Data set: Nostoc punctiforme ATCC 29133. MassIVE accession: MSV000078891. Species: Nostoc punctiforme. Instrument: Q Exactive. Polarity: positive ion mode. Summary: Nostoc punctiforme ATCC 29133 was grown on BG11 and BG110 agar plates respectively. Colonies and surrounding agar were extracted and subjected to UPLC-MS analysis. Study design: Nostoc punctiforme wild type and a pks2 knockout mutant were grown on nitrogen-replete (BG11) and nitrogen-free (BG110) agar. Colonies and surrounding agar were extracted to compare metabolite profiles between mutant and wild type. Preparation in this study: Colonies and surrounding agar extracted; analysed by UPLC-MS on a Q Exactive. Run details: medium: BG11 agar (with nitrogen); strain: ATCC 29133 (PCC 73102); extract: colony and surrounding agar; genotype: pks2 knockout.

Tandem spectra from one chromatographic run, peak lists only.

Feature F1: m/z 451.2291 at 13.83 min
mass, RA
451.2286, 54
418.2306, 14
403.2064, 7
395.1656, 9
376.1850, 10
280.2623, 6
184.0656, 8
183.0623, 100
169.0466, 6
157.0470, 8
127.0365, 5
111.0417, 6
109.0259, 6

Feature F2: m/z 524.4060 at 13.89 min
mass, RA
184.0729, 24
124.9997, 8
105.1104, 5
104.1072, 100
86.0968, 13
60.0815, 5

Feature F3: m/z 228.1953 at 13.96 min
mass, RA
208.1886, 10
181.9502, 11
175.1477, 29
164.9300, 18
154.0859, 10
141.0906, 10
133.1011, 19
123.1168, 12
119.0856, 13
111.0806, 11
109.1013, 61
97.1015, 26
97.0651, 12
95.0859, 100
93.0703, 12
86.0968, 9
83.0860, 41
81.0703, 43
69.0705, 21
67.0548, 27
57.0706, 16
55.0550, 15

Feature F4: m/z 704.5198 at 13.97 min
mass, RA
563.5012, 15
294.2785, 13
184.0730, 50
149.1323, 11
137.1321, 10
135.1167, 27
123.1168, 21
121.1012, 30
111.1168, 12
109.1013, 52
107.0858, 14
97.1015, 42
95.0859, 100
93.0702, 17
85.1016, 42
83.0860, 61
81.0703, 79
71.0861, 65
69.0705, 53
67.0549, 46
57.0706, 59
55.0550, 19

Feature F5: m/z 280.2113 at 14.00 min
mass, RA
158.1252, 11
157.1219, 100
149.0229, 21

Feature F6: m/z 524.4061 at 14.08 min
mass, RA
184.0730, 24
124.9998, 8
105.1104, 5
104.1072, 100
86.0968, 13
60.0815, 6

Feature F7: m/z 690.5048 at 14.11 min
mass, RA
549.4874, 18
280.2629, 19
237.2211, 11
149.1321, 11
137.1323, 15
135.1167, 29
123.1169, 27
121.1012, 36
111.1169, 18
109.1013, 46
107.0857, 12
97.1015, 45
95.0859, 100
93.0702, 19
85.1016, 51
83.0860, 65
81.0703, 75
71.0861, 71
69.0705, 58
67.0549, 48
57.0706, 67
55.0550, 20

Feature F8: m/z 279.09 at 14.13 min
mass, RA
279.0925, 36
157.1219, 16
150.0263, 10
149.0230, 100
107.9668, 6

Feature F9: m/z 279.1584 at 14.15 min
mass, RA
219.0563, 6
157.1220, 12
150.0263, 9
149.0231, 100
107.9670, 5
57.0706, 6

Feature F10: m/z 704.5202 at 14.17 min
mass, RA
563.5005, 15
294.2781, 15
184.0730, 52
149.1323, 14
137.1321, 11
135.1165, 29
123.1168, 18
121.1012, 27
111.1169, 14
109.1013, 48
107.0857, 15
97.1015, 38
95.0859, 100
93.0702, 20
85.1016, 40
83.0859, 60
81.0703, 74
71.0862, 56
69.0705, 57
67.0548, 43
57.0706, 57
55.0550, 19

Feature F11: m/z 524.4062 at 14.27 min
mass, RA
184.0730, 24
124.9998, 8
105.1105, 5
104.1072, 100
86.0968, 13
60.0815, 5

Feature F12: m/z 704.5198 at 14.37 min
mass, RA
563.5016, 16
313.2728, 10
294.2782, 11
184.0729, 52
149.1323, 12
135.1165, 26
123.1167, 20
121.1012, 29
111.1169, 13
109.1013, 48
107.0856, 16
97.1015, 40
95.0858, 100
93.0702, 18
85.1016, 43
83.0860, 64
81.0703, 80
71.0861, 63
69.0705, 57
67.0548, 44
57.0706, 63
55.0550, 18

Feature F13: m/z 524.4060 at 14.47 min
mass, RA
184.0729, 23
124.9998, 7
105.1105, 5
104.1072, 100
86.0968, 14
60.0814, 5

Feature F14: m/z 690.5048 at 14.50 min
mass, RA
549.4860, 17
280.2630, 17
149.1321, 10
137.1321, 13
135.1166, 30
123.1168, 27
121.1011, 34
111.1170, 18
109.1013, 47
107.0857, 13
97.1015, 45
95.0859, 100
93.0703, 16
85.1016, 44
83.0860, 65
81.0703, 69
79.0547, 9
71.0862, 65
69.0705, 56
67.0549, 42
57.0706, 64
55.0550, 20

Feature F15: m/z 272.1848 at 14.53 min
mass, RA
255.1583, 12
196.1409, 14
195.1376, 100
151.1479, 4
139.0751, 5
109.1013, 6

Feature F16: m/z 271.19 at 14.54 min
mass, RA
271.1874, 77
255.1583, 38
232.0687, 6
196.1412, 5
195.1375, 100

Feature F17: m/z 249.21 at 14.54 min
mass, RA
208.1690, 4
125.0906, 15
124.0869, 100
59.0498, 24
57.0706, 4

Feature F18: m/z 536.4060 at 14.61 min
mass, RA
197.1281, 7
195.0025, 4
184.0730, 23
124.9998, 8
120.0808, 7
105.1105, 5
104.1072, 100
86.0968, 13
69.0705, 4
60.0815, 6

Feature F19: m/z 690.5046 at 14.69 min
mass, RA
549.4861, 17
280.2625, 16
237.2206, 10
149.1321, 14
137.1321, 13
135.1165, 30
123.1168, 32
121.1011, 38
111.1169, 20
109.1013, 49
107.0857, 13
97.1014, 48
95.0859, 100
93.0702, 16
85.1016, 44
83.0860, 62
81.0703, 77
71.0861, 71
69.0705, 55
67.0548, 48
57.0706, 68
55.0550, 19

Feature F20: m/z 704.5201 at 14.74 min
mass, RA
563.5010, 16
294.2783, 16
184.0730, 51
149.1324, 14
137.1322, 12
135.1166, 26
123.1169, 20
121.1012, 27
111.1169, 9
109.1013, 53
107.0857, 15
97.1015, 41
95.0859, 100
93.0702, 18
85.1017, 43
83.0860, 61
81.0703, 75
71.0861, 60
69.0705, 56
67.0548, 42
57.0706, 58
55.0550, 17

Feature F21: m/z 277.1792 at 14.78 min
mass, RA
277.1789, 35
236.1720, 18
235.1686, 100
179.1063, 7
149.0230, 22
57.0706, 9

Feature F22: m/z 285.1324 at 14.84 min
mass, RA
267.1219, 17
159.0801, 4
119.0703, 6
108.0526, 8
107.0493, 100
101.0599, 13
83.0496, 15
71.0497, 20

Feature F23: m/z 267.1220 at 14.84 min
mass, RA
267.1218, 9
265.1790, 7
159.0801, 6
108.0526, 8
107.0493, 100
101.0600, 6
83.0496, 15
71.0498, 13

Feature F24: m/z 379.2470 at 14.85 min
mass, RA
323.1843, 16
267.1219, 5
220.1771, 18
219.1738, 100
163.1113, 27
161.0805, 9
149.0595, 5
101.0599, 4
83.0496, 6

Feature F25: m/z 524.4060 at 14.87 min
mass, RA
184.0730, 23
124.9998, 8
105.1104, 5
104.1072, 100
86.0968, 13
60.0815, 5

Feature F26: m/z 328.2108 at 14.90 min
mass, RA
326.3777, 5
293.1736, 8
276.1664, 9
275.1633, 50
265.1791, 9
258.1567, 5
257.1526, 21
248.1725, 6
247.1685, 35
233.1167, 8
231.1743, 6
230.1614, 13
229.1581, 62
219.1010, 11
215.1425, 10
201.1632, 18
199.1476, 6
191.1061, 13
149.0959, 34
107.0857, 11
98.9844, 100
57.0706, 16

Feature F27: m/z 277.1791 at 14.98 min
mass, RA
277.1789, 34
236.1720, 18
235.1685, 100
179.1061, 8
149.0230, 64
107.9669, 4
57.0706, 14

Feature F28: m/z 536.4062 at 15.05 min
mass, RA
195.0025, 5
184.0729, 22
124.9997, 8
105.1104, 5
104.1072, 100
86.0968, 14
83.0860, 4
60.0814, 5

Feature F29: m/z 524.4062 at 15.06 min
mass, RA
184.0730, 23
124.9998, 8
105.1105, 5
104.1072, 100
86.0969, 12
60.0815, 5

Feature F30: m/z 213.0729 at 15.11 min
mass, RA
173.1726, 11
172.1692, 100
169.0802, 13
130.0610, 6
102.0917, 4
88.0761, 19
57.0706, 7
